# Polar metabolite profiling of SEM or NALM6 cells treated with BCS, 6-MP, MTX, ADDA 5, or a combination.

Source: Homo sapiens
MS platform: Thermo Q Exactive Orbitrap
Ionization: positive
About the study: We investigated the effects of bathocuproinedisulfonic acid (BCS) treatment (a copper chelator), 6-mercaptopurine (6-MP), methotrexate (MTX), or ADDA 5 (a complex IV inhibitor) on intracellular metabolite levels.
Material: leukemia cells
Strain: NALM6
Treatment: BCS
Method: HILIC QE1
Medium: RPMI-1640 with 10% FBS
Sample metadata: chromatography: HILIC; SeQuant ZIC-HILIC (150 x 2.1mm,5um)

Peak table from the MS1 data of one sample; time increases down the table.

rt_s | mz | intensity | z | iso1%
486 | 352.087 | 1.9e5 | - | -
486 | 166.108 | 1.9e5 | - | -
486 | 113.023 | 1.7e5 | - | -
486 | 200.055 | 1.6e5 | - | -
486 | 179.027 | 1.4e5 | - | -
486 | 332.060 | 1.2e5 | - | -
486 | 386.119 | 1.2e5 | - | -
486 | 349.087 | 1.1e5 | - | -
486 | 124.071 | 1.1e5 | - | -
486 | 82.052 | 9.6e4 | - | -
486 | 454.118 | 9.4e4 | - | -
486 | 345.092 | 8.9e4 | - | -
488 | 537.041 | 6.5e5 | - | -
488 | 276.071 | 5.9e5 | - | -
488 | 215.066 | 5.5e5 | - | -
488 | 351.043 | 4.2e5 | - | -
488 | 259.092 | 4.1e5 | - | -
488 | 264.071 | 3.5e5 | - | -
488 | 517.129 | 3.5e5 | - | -
488 | 267.061 | 3.5e5 | - | -
488 | 272.087 | 2.9e5 | - | -
488 | 626.977 | 2.9e5 | - | -
488 | 382.042 | 2.5e5 | - | -
488 | 399.012 | 2.5e5 | - | -
488 | 232.042 | 2.5e5 | - | -
488 | 319.063 | 2.1e5 | - | -
488 | 311.050 | 2.0e5 | - | -
488 | 541.140 | 2.0e5 | - | -
488 | 493.110 | 2.0e5 | - | -
488 | 378.102 | 1.7e5 | - | -
488 | 223.071 | 1.3e5 | - | -
488 | 144.029 | 1.3e5 | - | -
488 | 393.113 | 1.2e5 | - | -
488 | 187.023 | 1.1e5 | - | -
488 | 199.071 | 1.1e5 | - | -
490 | 124.082 | 7.4e5 | - | -
490 | 353.071 | 5.5e5 | - | -
490 | 370.097 | 4.3e5 | - | -
490 | 386.092 | 3.6e5 | - | -
490 | 123.079 | 2.6e5 | - | -
490 | 167.092 | 2.1e5 | - | -
490 | 391.047 | 1.9e5 | - | -
490 | 235.092 | 1.4e5 | - | -
490 | 230.027 | 1.4e5 | - | -
490 | 137.082 | 1.3e5 | - | -
491 | 194.066 | 5.4e5 | - | -
491 | 95.013 | 3.4e5 | - | -
491 | 129.018 | 3.3e5 | - | -
491 | 350.107 | 1.7e5 | - | -
491 | 333.044 | 1.4e5 | - | -
491 | 159.028 | 1.2e5 | - | -
491 | 209.055 | 1.2e5 | - | -
493 | 104.070 | 9.1e5 | - | -
493 | 141.018 | 8.6e5 | - | -
493 | 291.082 | 5.0e5 | - | -
493 | 303.081 | 4.9e5 | - | -
493 | 227.066 | 3.9e5 | - | -
493 | 88.039 | 3.9e5 | - | -
493 | 210.060 | 3.6e5 | - | -
493 | 206.066 | 3.5e5 | - | -
493 | 197.055 | 2.7e5 | - | -
493 | 74.023 | 2.7e5 | - | -
493 | 238.091 | 2.3e5 | - | -
493 | 188.055 | 2.2e5 | - | -
493 | 361.085 | 2.1e5 | - | -
493 | 483.108 | 2.1e5 | - | -
493 | 163.050 | 1.6e5 | - | -
493 | 326.107 | 1.4e5 | - | -
493 | 111.007 | 1.3e5 | - | -
493 | 376.134 | 1.3e5 | - | -
494 | 148.052 | 8.6e5 | - | -
494 | 322.076 | 8.1e5 | 1 | 16
494 | 290.097 | 5.8e5 | - | -
494 | 339.103 | 5.7e5 | - | -
494 | 178.071 | 4.8e5 | - | -
494 | 192.086 | 4.5e5 | - | -
494 | 547.151 | 4.0e5 | - | -
494 | 364.123 | 4.0e5 | - | -
494 | 381.113 | 3.4e5 | - | -
494 | 249.071 | 3.3e5 | - | -
494 | 158.044 | 3.1e5 | - | -
494 | 158.096 | 2.6e5 | - | -
494 | 86.060 | 2.6e5 | - | -
494 | 224.076 | 2.5e5 | - | -
494 | 324.092 | 2.4e5 | - | -
494 | 323.108 | 2.3e5 | - | -
494 | 377.118 | 2.1e5 | - | -
494 | 308.097 | 2.1e5 | - | -
494 | 87.044 | 2.0e5 | - | -
494 | 320.108 | 1.8e5 | - | -
494 | 475.130 | 1.8e5 | - | -
494 | 216.050 | 1.7e5 | - | -
494 | 246.060 | 1.6e5 | - | -
494 | 448.119 | 1.6e5 | - | -
494 | 359.108 | 1.5e5 | - | -
494 | 322.095 | 1.5e5 | - | -
494 | 347.107 | 1.5e5 | - | -
494 | 186.095 | 1.5e5 | - | -
494 | 196.081 | 1.4e5 | - | -
494 | 390.102 | 1.4e5 | - | -
494 | 271.092 | 1.3e5 | - | -
494 | 360.092 | 1.3e5 | - | -
494 | 348.091 | 1.2e5 | - | -
494 | 423.124 | 1.2e5 | - | -
494 | 391.134 | 1.1e5 | - | -
494 | 151.086 | 7.8e4 | - | -
496 | 252.107 | 8.9e5 | - | -
496 | 393.102 | 5.3e5 | - | -
496 | 175.071 | 3.8e5 | - | -
496 | 508.109 | 3.5e5 | - | -
496 | 232.092 | 2.5e5 | - | -
496 | 222.097 | 2.4e5 | - | -
496 | 285.069 | 2.2e5 | - | -
496 | 231.061 | 2.2e5 | - | -
496 | 203.114 | 2.0e5 | - | -
496 | 221.003 | 1.9e5 | - | -
496 | 91.723 | 1.5e5 | - | -
496 | 335.108 | 1.2e5 | - | -
496 | 289.055 | 1.2e5 | - | -
496 | 146.165 | 1.1e5 | - | -
496 | 376.087 | 8.4e4 | - | -
498 | 498.108 | 7.4e5 | - | -
498 | 246.108 | 1.2e5 | - | -
498 | 168.076 | 1.0e5 | - | -
499 | 156.042 | 4.3e5 | - | -
499 | 222.029 | 3.6e5 | - | -
499 | 184.088 | 2.4e5 | - | -
499 | 346.112 | 1.8e5 | - | -
499 | 181.990 | 1.6e5 | - | -
499 | 102.091 | 1.6e5 | - | -
499 | 290.240 | 9.9e4 | - | -
501 | 136.064 | 7.3e5 | - | -
501 | 131.034 | 7.0e5 | - | -
501 | 148.011 | 5.7e5 | - | -
501 | 86.096 | 1.8e5 | - | -
501 | 242.126 | 1.6e5 | - | -
501 | 80.049 | 1.5e5 | - | -
501 | 107.065 | 1.2e5 | - | -
502 | 185.070 | 8.7e5 | - | -
502 | 302.098 | 7.1e5 | - | -
502 | 85.028 | 3.8e5 | - | -
502 | 351.033 | 3.7e5 | - | -
502 | 389.120 | 3.2e5 | - | -
502 | 136.112 | 1.1e5 | - | -
502 | 306.129 | 1.0e5 | - | -
504 | 241.081 | 8.7e5 | - | -
504 | 257.076 | 7.3e5 | - | -
504 | 148.109 | 6.2e5 | - | -
504 | 148.013 | 5.2e5 | - | -
504 | 221.076 | 5.0e5 | - | -
504 | 238.044 | 4.5e5 | - | -
504 | 399.129 | 4.4e5 | - | -
504 | 184.141 | 4.3e5 | - | -
504 | 79.021 | 4.0e5 | - | -
504 | 172.060 | 3.5e5 | - | -
504 | 384.114 | 3.3e5 | - | -
504 | 340.087 | 2.7e5 | - | -
504 | 176.055 | 2.7e5 | - | -
504 | 150.076 | 2.6e5 | - | -
504 | 421.108 | 2.3e5 | - | -
504 | 192.069 | 2.3e5 | - | -
504 | 152.034 | 2.1e5 | - | -
504 | 664.115 | 1.6e5 | - | -
504 | 244.081 | 1.5e5 | - | -
504 | 312.092 | 1.4e5 | - | -
504 | 424.107 | 1.3e5 | - | -
504 | 140.070 | 1.2e5 | - | -
504 | 141.029 | 9.4e4 | - | -
506 | 99.074 | 2.7e5 | - | -
506 | 158.081 | 1.0e5 | - | -
509 | 110.057 | 6.1e5 | - | -
509 | 198.052 | 4.2e5 | - | -
509 | 391.097 | 3.3e5 | - | -
509 | 174.076 | 1.8e5 | - | -
509 | 166.026 | 1.7e5 | - | -
509 | 152.016 | 1.5e5 | - | -
509 | 166.050 | 1.4e5 | - | -
509 | 186.052 | 1.4e5 | - | -
509 | 259.113 | 1.2e5 | - | -
509 | 239.138 | 1.0e5 | - | -
509 | 168.068 | 9.2e4 | - | -
510 | 298.096 | 5.8e5 | - | -
510 | 96.044 | 5.5e5 | - | -
510 | 338.118 | 4.3e5 | - | -
510 | 88.039 | 3.7e5 | - | -
510 | 280.102 | 3.2e5 | - | -
510 | 345.105 | 3.1e5 | - | -
510 | 262.092 | 2.9e5 | - | -
510 | 126.055 | 2.6e5 | - | -
510 | 710.116 | 2.3e5 | - | -
510 | 143.056 | 2.2e5 | - | -
510 | 184.086 | 2.2e5 | - | -
510 | 115.039 | 2.0e5 | - | -
510 | 543.024 | 2.0e5 | - | -
510 | 328.109 | 1.8e5 | - | -
510 | 145.049 | 1.8e5 | - | -
510 | 461.206 | 1.6e5 | - | -
510 | 72.081 | 1.5e5 | - | -
510 | 150.127 | 1.4e5 | - | -
510 | 135.080 | 1.4e5 | - | -
